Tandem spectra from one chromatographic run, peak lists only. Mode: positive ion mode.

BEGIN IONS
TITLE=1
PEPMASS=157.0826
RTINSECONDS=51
98.067 77
106.993 85
119.965 268
133.095 234
139.116 332
157.081 999
END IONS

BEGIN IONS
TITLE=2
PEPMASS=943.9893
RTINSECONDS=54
228.120 999
280.929 539
395.849 598
508.542 490
563.930 519
605.143 519
618.434 450
618.913 480
682.994 539
688.444 470
742.990 441
748.838 431
750.492 490
781.489 431
798.930 490
801.021 382
836.624 558
943.986 666
END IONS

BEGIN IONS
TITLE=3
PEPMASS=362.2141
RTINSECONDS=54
102.090 243
148.006 92
157.084 290
158.088 201
161.089 189
163.046 256
228.118 999
229.123 206
233.075 277
247.029 201
248.124 176
250.054 256
278.071 160
299.186 193
339.219 218
346.038 290
347.330 243
360.335 176
END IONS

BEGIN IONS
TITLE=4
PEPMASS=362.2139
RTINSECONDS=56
118.056 150
155.086 97
157.083 301
186.127 105
216.887 157
222.026 176
228.120 999
229.123 233
232.087 110
248.099 105
278.065 79
290.082 136
306.063 97
318.096 118
319.946 163
325.800 84
335.932 136
341.207 129
END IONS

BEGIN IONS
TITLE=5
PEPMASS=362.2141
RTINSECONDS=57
117.961 233
155.029 66
157.082 682
228.118 999
229.125 146
243.040 104
254.100 45
262.097 122
295.846 35
302.963 191
305.832 87
306.054 157
318.082 94
349.947 195
359.136 164
END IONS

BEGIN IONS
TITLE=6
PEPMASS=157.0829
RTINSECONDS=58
98.953 104
100.040 97
102.968 106
110.958 69
112.048 89
112.088 100
124.051 119
129.979 72
132.079 78
139.982 74
146.045 149
157.083 999
END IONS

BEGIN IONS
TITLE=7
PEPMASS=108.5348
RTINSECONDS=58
87.004 343
97.509 365
98.010 405
98.511 999
100.227 234
106.034 360
END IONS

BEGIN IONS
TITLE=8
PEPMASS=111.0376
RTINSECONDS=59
87.000 406
88.024 569
90.949 366
97.027 999
99.011 715
104.005 219
END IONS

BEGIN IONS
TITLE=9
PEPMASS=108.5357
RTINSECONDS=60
90.947 268
98.511 999
99.452 84
END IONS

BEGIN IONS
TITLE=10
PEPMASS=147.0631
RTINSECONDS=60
105.064 175
114.041 535
116.024 386
118.067 517
128.952 999
129.963 526
130.083 508
140.013 53
END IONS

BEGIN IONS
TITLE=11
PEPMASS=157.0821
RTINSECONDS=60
95.976 323
97.060 392
111.966 338
139.982 377
146.063 569
157.081 999
END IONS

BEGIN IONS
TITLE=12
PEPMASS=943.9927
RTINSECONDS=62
228.121 999
235.107 152
272.038 193
425.085 175
454.031 188
461.141 296
540.971 220
581.917 139
597.961 148
639.115 152
656.068 372
732.602 242
735.014 264
738.111 211
774.530 197
806.342 179
853.888 273
943.991 847
END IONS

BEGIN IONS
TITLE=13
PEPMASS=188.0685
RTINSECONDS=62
92.948 767
105.912 87
118.067 999
126.032 637
129.078 883
149.019 637
166.978 767
171.059 666
END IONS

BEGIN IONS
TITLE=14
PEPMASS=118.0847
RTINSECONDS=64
95.133 89
107.520 492
118.084 999
END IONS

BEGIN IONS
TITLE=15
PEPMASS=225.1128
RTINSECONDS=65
97.967 387
109.107 395
142.017 441
151.113 550
159.972 302
160.029 387
170.120 689
177.044 488
178.072 581
180.080 387
188.127 302
190.961 341
198.134 403
200.965 372
206.067 387
206.978 325
216.109 472
225.110 999
END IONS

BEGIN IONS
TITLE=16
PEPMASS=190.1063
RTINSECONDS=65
87.045 280
125.985 335
130.085 347
131.080 335
131.947 256
143.994 335
147.062 335
148.103 347
149.952 408
154.970 305
166.960 299
167.982 408
168.978 262
172.960 432
172.996 286
173.117 292
177.966 432
190.104 999
END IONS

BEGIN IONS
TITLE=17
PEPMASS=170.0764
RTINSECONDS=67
113.958 175
123.043 351
127.954 320
129.956 191
133.945 290
142.041 420
151.048 999
151.977 412
155.879 420
160.050 541
162.131 46
164.042 320
END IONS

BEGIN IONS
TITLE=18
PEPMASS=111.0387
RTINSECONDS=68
79.018 405
87.002 999
87.013 331
88.023 342
91.028 80
96.003 280
97.029 845
109.125 200
END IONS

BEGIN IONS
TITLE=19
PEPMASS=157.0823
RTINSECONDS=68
114.975 172
115.024 114
133.980 169
137.125 153
157.081 999
END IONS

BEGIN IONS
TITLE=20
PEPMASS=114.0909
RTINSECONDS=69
114.089 999
END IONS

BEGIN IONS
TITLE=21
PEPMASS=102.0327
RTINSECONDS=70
87.154 49
88.023 999
99.529 573
END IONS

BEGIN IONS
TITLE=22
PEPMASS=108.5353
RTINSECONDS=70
87.006 761
90.947 999
90.987 380
91.009 460
96.013 967
97.023 967
END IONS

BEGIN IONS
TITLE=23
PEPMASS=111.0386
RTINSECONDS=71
88.021 979
96.008 835
97.027 999
99.011 424
100.038 452
END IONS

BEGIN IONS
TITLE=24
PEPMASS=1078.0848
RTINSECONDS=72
157.082 999
158.087 207
173.080 160
185.025 107
227.129 145
300.984 166
473.773 113
597.805 141
677.840 107
757.261 138
768.737 148
825.034 119
837.533 154
850.516 145
922.512 148
923.019 135
973.711 160
977.623 217
END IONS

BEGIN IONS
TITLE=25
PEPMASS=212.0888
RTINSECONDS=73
109.098 509
132.930 527
133.084 390
141.989 427
171.108 281
176.930 536
189.131 518
193.151 345
193.940 300
195.122 999
205.924 454
212.089 863
END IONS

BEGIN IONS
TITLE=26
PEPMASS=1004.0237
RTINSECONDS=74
344.966 487
406.909 317
420.013 252
427.083 341
448.890 292
523.102 252
545.771 366
558.829 284
610.701 357
778.052 422
837.647 284
847.034 284
887.101 309
897.969 390
943.997 999
944.997 366
946.002 292
946.069 536
END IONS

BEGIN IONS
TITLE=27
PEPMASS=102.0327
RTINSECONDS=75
79.017 183
88.022 999
88.971 43
89.883 43
97.029 265
END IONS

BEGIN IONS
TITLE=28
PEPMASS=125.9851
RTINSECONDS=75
89.911 781
107.947 726
109.032 999
END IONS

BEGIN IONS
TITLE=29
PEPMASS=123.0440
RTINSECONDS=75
79.015 326
82.024 276
87.039 315
88.022 999
89.113 50
91.027 342
95.080 281
97.028 657
100.032 381
101.024 127
102.028 320
103.014 193
106.071 326
107.071 248
111.037 397
END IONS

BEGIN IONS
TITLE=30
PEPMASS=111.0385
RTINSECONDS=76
79.018 552
87.002 447
88.021 999
91.027 567
96.007 515
97.028 708
99.012 842
109.138 142
END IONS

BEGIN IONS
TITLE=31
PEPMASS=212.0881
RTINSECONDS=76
130.085 320
150.059 373
151.108 462
192.950 507
194.050 447
194.940 358
195.116 410
212.085 999
END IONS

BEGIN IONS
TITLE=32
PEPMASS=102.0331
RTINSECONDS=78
79.018 365
88.021 351
91.960 130
97.027 999
END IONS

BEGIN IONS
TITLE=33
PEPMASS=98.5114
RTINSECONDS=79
88.019 999
94.978 252
END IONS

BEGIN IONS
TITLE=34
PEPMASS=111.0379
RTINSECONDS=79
79.024 999
96.011 764
99.009 823
100.072 212
104.036 681
109.015 670
END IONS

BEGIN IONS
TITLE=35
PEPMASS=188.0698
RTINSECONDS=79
87.048 400
117.957 421
120.966 250
120.994 314
129.051 171
134.102 471
141.953 271
143.997 400
144.088 400
146.056 371
146.078 400
147.972 271
148.096 342
156.197 43
159.968 328
188.066 999
END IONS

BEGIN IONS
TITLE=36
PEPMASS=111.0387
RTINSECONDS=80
87.004 426
88.023 408
91.030 378
96.009 319
97.028 420
99.013 999
100.104 95
102.032 408
END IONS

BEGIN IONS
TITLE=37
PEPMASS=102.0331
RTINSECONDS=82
79.016 580
88.021 742
91.025 297
97.031 999
END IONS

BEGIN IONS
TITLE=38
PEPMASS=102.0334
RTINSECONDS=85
88.021 622
89.027 360
97.029 999
END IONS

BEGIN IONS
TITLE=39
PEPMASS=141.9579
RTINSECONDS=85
81.943 357
83.023 592
88.023 999
97.078 293
102.014 321
118.961 414
124.958 435
125.098 414
END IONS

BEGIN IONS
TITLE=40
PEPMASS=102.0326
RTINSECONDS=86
81.993 50
84.959 512
88.021 999
97.029 520
100.026 380
END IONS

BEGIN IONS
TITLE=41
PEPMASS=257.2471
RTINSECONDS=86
98.067 583
103.083 694
115.962 305
166.065 407
177.910 435
215.203 389
221.141 324
239.146 999
240.160 500
241.206 361
257.243 555
END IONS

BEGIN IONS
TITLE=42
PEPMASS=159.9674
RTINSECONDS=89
89.954 275
96.085 325
97.974 295
98.973 235
100.933 285
102.895 250
113.960 220
114.001 65
125.987 235
131.974 265
132.967 200
135.971 225
138.982 315
141.958 455
142.964 385
150.006 275
159.971 999
END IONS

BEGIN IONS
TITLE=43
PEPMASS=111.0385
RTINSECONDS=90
79.017 606
87.002 350
88.020 849
96.006 535
97.028 492
99.014 999
102.032 442
105.013 614
END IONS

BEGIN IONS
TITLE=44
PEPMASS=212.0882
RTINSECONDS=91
109.100 584
125.060 525
127.972 610
130.084 991
131.089 474
131.935 576
133.088 517
140.145 279
149.937 508
165.075 296
165.993 288
172.978 186
173.117 474
174.950 339
176.933 220
195.132 584
212.086 999
END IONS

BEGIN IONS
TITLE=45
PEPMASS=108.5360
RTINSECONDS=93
77.998 864
87.004 756
91.964 526
96.009 999
97.026 904
END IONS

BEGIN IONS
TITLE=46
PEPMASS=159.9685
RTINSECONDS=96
88.930 235
99.948 312
113.960 293
118.043 414
119.958 395
125.987 172
131.969 197
141.959 999
143.038 382
159.968 846
END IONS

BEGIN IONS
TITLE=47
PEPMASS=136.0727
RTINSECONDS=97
98.957 310
98.973 351
118.946 523
136.076 999
END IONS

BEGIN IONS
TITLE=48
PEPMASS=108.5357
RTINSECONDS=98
86.879 320
87.002 733
88.025 666
96.011 999
98.012 653
98.920 253
END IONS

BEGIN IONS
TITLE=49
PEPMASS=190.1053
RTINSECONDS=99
87.043 500
87.065 616
97.990 437
105.961 518
125.989 178
130.086 990
146.020 580
162.005 490
167.958 571
167.962 446
167.974 294
167.980 473
168.949 401
172.033 303
173.004 473
187.992 571
190.107 999
END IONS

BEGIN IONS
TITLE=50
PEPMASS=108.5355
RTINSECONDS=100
86.005 848
87.005 863
90.951 893
98.012 999
END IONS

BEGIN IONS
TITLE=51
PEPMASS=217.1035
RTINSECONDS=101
157.088 385
158.083 568
172.095 449
175.958 724
176.014 302
177.984 247
183.142 550
191.013 440
193.942 367
194.938 358
217.105 999
END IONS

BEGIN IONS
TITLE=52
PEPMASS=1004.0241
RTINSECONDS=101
183.096 432
555.526 415
588.814 483
611.699 212
636.058 186
638.809 466
723.659 271
819.372 178
823.702 364
828.965 432
858.728 161
894.577 398
943.999 999
944.982 406
945.984 313
964.891 466
977.194 517
984.597 305
END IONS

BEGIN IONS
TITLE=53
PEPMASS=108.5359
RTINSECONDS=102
87.002 749
87.018 666
90.949 874
91.949 999
END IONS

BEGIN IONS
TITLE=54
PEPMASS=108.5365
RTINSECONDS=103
87.012 699
90.947 785
96.009 970
97.027 899
98.014 699
104.936 271
105.015 999
END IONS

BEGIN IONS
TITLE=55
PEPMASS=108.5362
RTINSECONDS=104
90.951 999
98.105 408
98.864 408
98.991 285
106.088 367
END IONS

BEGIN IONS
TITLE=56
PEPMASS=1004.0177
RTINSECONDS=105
101.003 315
571.842 233
580.967 301
663.451 219
669.857 246
692.948 219
731.418 308
762.324 383
843.862 417
848.969 240
861.060 329
870.542 287
884.610 267
901.960 198
935.059 260
943.986 999
944.985 267
945.092 315
END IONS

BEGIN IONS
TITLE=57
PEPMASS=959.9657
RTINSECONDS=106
547.050 202
565.598 226
633.764 285
658.713 297
660.010 214
693.912 250
697.309 351
708.768 208
717.267 291
834.211 208
844.226 268
871.128 262
873.031 226
890.100 268
918.694 208
921.927 196
957.963 220
959.980 999
END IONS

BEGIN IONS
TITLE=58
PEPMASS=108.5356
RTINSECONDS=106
87.005 539
95.012 695
96.007 643
98.983 243
102.903 96
105.013 999
END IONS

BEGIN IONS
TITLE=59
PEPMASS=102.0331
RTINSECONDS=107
79.016 655
85.029 488
88.022 935
97.029 999
98.024 264
END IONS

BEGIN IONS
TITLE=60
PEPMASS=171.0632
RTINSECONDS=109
88.950 349
93.086 573
98.981 542
109.100 387
111.078 418
131.972 318
132.008 658
134.037 364
148.976 341
149.981 488
153.947 356
159.908 170
160.039 372
162.006 380
171.062 999
END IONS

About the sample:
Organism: Homo sapiens
Acquired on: maXis
Treatment: personal products before study
Clinical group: healthy
Time: week 0
Method: C18 positive ESI, maXis Q-TOF
Material: skin swab, Face
Study: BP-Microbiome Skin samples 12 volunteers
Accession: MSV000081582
